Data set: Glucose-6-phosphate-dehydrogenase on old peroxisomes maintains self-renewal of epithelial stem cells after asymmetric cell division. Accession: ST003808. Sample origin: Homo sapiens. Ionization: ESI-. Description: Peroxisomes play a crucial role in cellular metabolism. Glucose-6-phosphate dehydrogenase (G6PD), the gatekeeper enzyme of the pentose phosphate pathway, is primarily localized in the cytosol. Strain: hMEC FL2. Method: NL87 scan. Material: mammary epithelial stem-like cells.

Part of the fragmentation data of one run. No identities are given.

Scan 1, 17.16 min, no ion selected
major (> 33 %): [717.4000,721.0000,733.8000,746.7000,750.2000,752.7000,756.5000,760.2000,785.6000,828.3000,845.2000,858.7000,868.7000,871.4000,874.2000,890.6000,894.3000,900.5000,907.0000,917.0000]

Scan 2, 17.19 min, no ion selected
major (> 33 %): [705.4000,709.1000,711.7000,719.1000,725.5000,731.8000,738.3000,744.4000,750.8000,767.3000,783.8000,785.0000,820.4000,840.5000,853.4000,859.5000,866.0000,873.3000,886.2000,888.7000]

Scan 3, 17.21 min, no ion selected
major (> 33 %): [700.4000,704.1000,713.0000,719.3000,723.0000,729.5000,762.4000,766.2000,778.8000,795.3000,802.7000,811.6000,815.5000,819.1000,831.9000,844.5000,850.9000,868.5000,900.3000,906.7000]

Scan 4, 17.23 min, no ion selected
major (> 33 %): [721.4000,727.6000,744.0000,760.4000,761.6000,776.8000,790.3000,803.2000,813.4000,819.7000,827.2000,842.4000,852.5000,872.8000,875.3000,885.4000,901.9000,905.7000,909.3000,919.4000]

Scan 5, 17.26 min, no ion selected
major (> 33 %): [719.2000,725.7000,735.7000,768.6000,775.1000,785.1000,786.1000,795.9000,801.3000,802.4000,815.6000,827.8000,850.7000,860.6000,891.1000,893.9000,897.5000,906.6000,914.0000,916.5000]

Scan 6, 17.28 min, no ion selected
major (> 33 %): [700.8000,704.5000,710.9000,718.3000,728.4000,737.3000,754.0000,776.7000,809.5000,825.9000,833.4000,835.9000,848.7000,858.7000,869.1000,875.3000,881.7000,891.6000,898.0000,901.6000]

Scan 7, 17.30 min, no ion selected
major (> 33 %): [703.5000,719.0000,729.0000,735.3000,751.7000,761.9000,768.3000,784.6000,802.2000,818.6000,824.9000,827.8000,833.9000,844.1000,845.0000,850.4000,856.8000,860.5000,866.7000,869.4000]

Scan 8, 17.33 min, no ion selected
major (> 33 %): [738.1000,759.8000,761.0000,777.4000,802.9000,809.1000,822.9000,825.7000,826.7000,835.7000,867.4000,875.0000,885.0000,891.2000,895.0000,898.8000,902.4000,905.1000,907.7000,918.9000]

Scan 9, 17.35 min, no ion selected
major (> 33 %): [718.6000,736.2000,746.2000,751.6000,752.7000,761.5000,784.4000,794.9000,800.8000,802.0000,818.4000,827.6000,833.7000,843.9000,850.2000,893.0000,899.5000,900.5000,913.2000,915.9000]

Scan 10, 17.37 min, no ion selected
major (> 33 %): [703.9000,724.1000,726.7000,735.7000,737.0000,743.2000,749.8000,759.6000,760.8000,776.0000,783.4000,808.9000,809.9000,818.9000,835.5000,842.9000,874.7000,884.9000,891.1000,897.6000]

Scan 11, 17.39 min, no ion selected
major (> 33 %): [708.3000,712.2000,718.4000,734.8000,741.3000,745.1000,777.7000,800.5000,801.6000,810.5000,811.6000,817.0000,818.0000,824.5000,837.1000,849.9000,851.0000,866.3000,909.1000,915.5000]

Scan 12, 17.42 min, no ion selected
major (> 33 %): [709.9000,721.1000,726.4000,740.2000,742.7000,751.7000,775.6000,776.8000,793.3000,808.6000,815.1000,819.0000,825.1000,826.2000,831.6000,841.5000,851.5000,866.8000,890.7000,917.3000]
